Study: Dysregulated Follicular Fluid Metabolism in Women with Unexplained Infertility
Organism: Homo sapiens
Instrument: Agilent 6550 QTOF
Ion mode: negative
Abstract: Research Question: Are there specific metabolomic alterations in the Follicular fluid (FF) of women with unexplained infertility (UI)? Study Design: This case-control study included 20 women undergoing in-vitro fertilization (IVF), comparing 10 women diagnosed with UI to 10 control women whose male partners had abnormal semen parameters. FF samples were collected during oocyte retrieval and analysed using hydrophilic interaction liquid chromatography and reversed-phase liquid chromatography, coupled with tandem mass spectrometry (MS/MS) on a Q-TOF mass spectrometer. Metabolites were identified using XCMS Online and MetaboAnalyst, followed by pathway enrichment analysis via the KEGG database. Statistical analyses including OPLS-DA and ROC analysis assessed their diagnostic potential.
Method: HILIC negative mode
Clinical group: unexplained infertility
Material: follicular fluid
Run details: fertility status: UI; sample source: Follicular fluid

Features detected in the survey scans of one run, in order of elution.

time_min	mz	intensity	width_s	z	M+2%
6.68	116.9942	5.8e2	36	-	-
6.68	367.2393	5.7e2	22	-	-
6.68	897.0431	5.5e2	52	-	-
6.68	663.3208	5.3e2	19	-	-
6.68	797.0286	4.7e2	10	-	-
6.72	362.1330	1.3e3	312	-	-
6.72	220.0593	7.4e2	23	-	-
6.72	588.2948	6.9e2	55	-	-
6.72	969.0323	6.9e2	31	-	-
6.72	919.0262	6.7e2	24	-	-
6.72	659.3265	6.7e2	34	-	-
6.72	151.0224	5.9e2	15	-	-
6.78	616.2844	1.3e3	27	-	-
6.78	340.2053	1.3e3	38	-	-
6.78	115.0010	1.3e3	199	-	-
6.78	391.0959	1.1e3	58	-	-
6.78	321.0703	1.1e3	17	-	-
6.78	473.2778	8.2e2	113	-	-
6.78	243.0500	8.1e2	71	-	-
6.78	400.0035	7.9e2	17	-	-
6.78	498.2477	7.8e2	134	-	-
6.78	376.0961	7.7e2	34	-	-
6.78	436.0701	6.8e2	19	-	-
6.78	439.1007	6.7e2	48	-	-
6.78	201.1208	6.6e2	17	-	-
6.78	431.2210	6.5e2	29	-	-
6.78	465.3001	5.8e2	15	-	-
6.78	159.0261	4.9e2	8	-	-
6.78	421.2186	4.8e2	22	-	-
6.83	202.1054	1.1e3	15	-	-
6.83	283.0389	1.0e3	58	-	-
6.83	323.0230	9.5e2	26	-	-
6.83	369.0250	9.4e2	156	-	-
6.83	252.0123	7.7e2	33	-	-
6.83	585.3532	7.4e2	19	-	-
6.83	933.0405	5.8e2	18	-	-
6.84	420.0964	1.4e3	44	-	-
6.84	361.0917	1.0e3	32	-	-
6.84	287.0699	9.0e2	20	-	-
6.84	965.0355	6.7e2	47	-	-
6.84	921.0365	6.4e2	40	-	-
6.84	869.0262	5.4e2	40	-	-
6.84	927.0326	5.4e2	39	-	-
6.84	576.3467	5.2e2	33	-	-
6.84	793.0243	4.8e2	17	-	-
6.86	187.0993	8.3e2	21	-	-
6.86	310.1742	7.0e2	14	-	-
6.86	343.2067	5.9e2	23	-	-
6.86	897.0266	5.3e2	23	-	-
6.88	187.1044	8.6e2	34	-	-
6.88	726.0947	8.6e2	14	-	-
6.88	309.1109	8.3e2	48	-	-
6.88	277.0474	8.2e2	63	-	-
6.88	381.2266	7.6e2	165	-	-
6.88	419.0747	6.9e2	37	-	-
6.88	309.0477	6.7e2	21	-	-
6.88	951.0312	6.3e2	27	-	-
6.88	361.1445	5.7e2	26	-	-
6.88	618.0606	5.6e2	9	-	-
6.88	821.0261	5.5e2	41	-	-
6.88	947.0295	5.5e2	31	-	-
6.88	875.0407	5.1e2	28	-	-
6.88	887.0220	4.8e2	11	-	-
6.92	241.1044	1.1e3	162	-	-
6.92	327.0199	1.0e3	12	-	-
6.92	855.0283	7.3e2	16	-	-
6.92	332.0709	6.9e2	47	-	-
6.92	831.0301	5.8e2	26	-	-
6.92	825.0259	5.4e2	42	-	-
6.97	340.2026	1.2e3	63	-	-
6.97	881.0150	6.5e2	23	-	-
6.97	250.0696	6.4e2	14	-	-
6.97	775.0261	4.9e2	12	-	-
7.01	215.0275	1.6e3	308	-	-
7.01	344.0364	1.0e3	123	-	-
7.01	487.0573	9.0e2	24	-	-
7.01	461.1600	8.1e2	164	-	-
7.01	751.0172	6.6e2	19	-	-
7.01	268.0813	6.2e2	19	-	-
7.01	242.1723	5.9e2	24	-	-
7.01	817.0263	5.7e2	15	-	-
7.01	759.0299	5.7e2	20	-	-
7.01	317.0215	5.4e2	22	-	-
7.01	969.0145	5.2e2	17	-	-
7.01	997.0495	4.8e2	18	-	-
7.05	171.8283	1.2e3	148	-	-
7.05	291.0404	1.1e3	36	-	-
7.05	101.0219	8.6e2	38	-	-
7.05	871.0256	6.8e2	12	-	-
7.05	404.1396	5.2e2	22	-	-
7.06	431.1685	8.6e2	105	-	-
7.06	375.0922	6.8e2	16	-	-
7.06	841.0380	6.0e2	20	-	-
7.06	602.5230	5.9e2	22	-	-
7.06	905.0304	5.8e2	14	-	-
7.12	188.0902	1.3e3	12	-	-
7.12	395.0924	9.2e2	28	-	-
7.12	441.2438	6.4e2	41	-	-
7.12	827.0306	6.3e2	12	-	-
7.12	341.0378	6.3e2	74	-	-
7.12	479.1671	6.3e2	33	-	-
7.12	801.0333	5.8e2	19	-	-
7.12	220.0575	5.3e2	34	-	-
7.12	279.0357	5.2e2	12	-	-
7.17	711.0988	8.2e2	66	-	-
7.17	299.0228	7.3e2	30	-	-
7.17	929.0300	5.9e2	46	-	-
7.17	415.0459	5.8e2	19	-	-
7.17	266.0539	5.6e2	17	-	-
7.17	979.0372	5.0e2	31	-	-
7.17	208.0675	4.7e2	20	-	-
7.21	266.1470	1.7e3	212	-	-
7.21	118.0275	1.0e3	170	-	-
7.21	267.1415	9.5e2	192	-	-
7.21	361.0983	7.1e2	20	-	-
7.21	306.0575	6.2e2	17	-	-
7.21	179.0514	6.2e2	27	-	-
7.24	296.0279	8.3e2	77	-	-
7.24	617.0535	8.2e2	54	-	-
7.24	335.1230	6.8e2	38	-	-
7.24	373.8978	6.8e2	80	-	-
7.24	869.0375	5.4e2	15	-	-
7.24	853.0283	5.1e2	26	-	-
7.24	915.0269	4.6e2	21	-	-
7.29	353.1955	1.7e3	197	-	-
7.29	187.0215	6.2e2	24	-	-
7.29	937.0360	5.8e2	55	-	-
7.29	873.0306	5.6e2	41	-	-
7.29	949.0375	5.3e2	48	-	-
7.29	985.0379	5.3e2	25	-	-
7.29	664.0917	4.8e2	22	-	-
7.36	710.0952	1.6e3	259	-	-
7.36	337.2009	1.2e3	179	-	-
7.36	402.1349	9.9e2	78	-	-
7.36	473.0714	7.1e2	29	-	-
7.36	442.0669	6.9e2	49	-	-
7.36	445.0620	5.8e2	36	-	-
7.36	863.0226	5.2e2	14	-	-
7.36	755.1343	4.9e2	28	-	-
7.38	359.0628	1.4e3	46	-	-
7.38	227.0987	1.1e3	90	-	-
7.38	883.0281	6.3e2	57	-	-
7.38	335.9242	6.2e2	59	-	-
7.38	925.0460	5.9e2	18	-	-
7.38	268.0826	5.8e2	32	-	-
7.38	724.0721	5.7e2	79	-	-
7.42	327.0198	1.1e3	27	-	-
7.42	147.0266	1.1e3	115	-	-
7.42	509.5568	9.1e2	102	-	-
7.42	273.0336	7.4e2	19	-	-
7.42	501.1701	6.7e2	45	-	-
7.42	488.1600	6.5e2	80	-	-
7.42	397.0969	6.5e2	51	-	-
7.42	255.0484	6.2e2	24	-	-
7.42	401.1276	5.5e2	21	-	-
7.42	815.0237	5.1e2	15	-	-
7.46	135.8922	1.2e3	122	-	-
7.46	321.0651	8.3e2	48	-	-
7.46	189.0226	6.3e2	42	-	-
7.46	317.0256	6.2e2	13	-	-
7.46	293.0431	6.0e2	29	-	-
7.46	939.0245	6.0e2	50	-	-
7.46	217.1133	5.9e2	15	-	-
7.46	370.1147	5.5e2	14	-	-
7.46	973.0314	5.2e2	28	-	-
7.53	256.0567	1.0e3	81	-	-
7.53	323.0228	9.3e2	114	-	-
7.53	164.0326	7.8e2	110	-	-
7.53	232.9232	6.0e2	25	-	-
7.53	307.0338	6.0e2	31	-	-
7.53	496.2482	5.6e2	30	-	-
7.53	849.0343	4.6e2	18	-	-
7.54	187.0968	9.5e2	20	-	-
7.54	310.1719	7.8e2	23	-	-
7.54	299.0265	7.4e2	18	-	-
7.54	547.0717	6.7e2	104	-	-
7.54	321.2061	5.7e2	42	-	-
7.54	585.3544	5.6e2	34	-	-
7.54	450.0926	5.1e2	21	-	-
7.58	297.1490	1.7e3	203	-	-
7.58	451.1160	1.2e3	15	-	-
7.58	252.0115	8.8e2	56	-	-
7.58	425.0808	7.0e2	24	-	-
7.58	479.0673	6.9e2	42	-	-
7.58	893.0316	4.7e2	26	-	-
7.58	408.0639	4.7e2	22	-	-
7.63	167.8333	1.5e3	162	-	-
7.63	391.0913	1.0e3	18	-	-
7.63	471.2120	8.9e2	129	-	-
7.63	283.0339	7.2e2	36	-	-
7.63	369.0209	6.2e2	29	-	-
7.63	500.2402	5.7e2	22	-	-
7.63	545.2496	5.5e2	36	-	-
7.63	415.0397	4.9e2	23	-	-
7.70	417.1218	1.5e3	301	-	-
7.70	166.8304	6.4e2	14	-	-
7.70	209.0234	5.6e2	22	-	-
7.70	921.0413	5.3e2	15	-	-
7.70	341.1942	5.0e2	28	-	-
7.71	669.4504	7.5e2	167	-	-
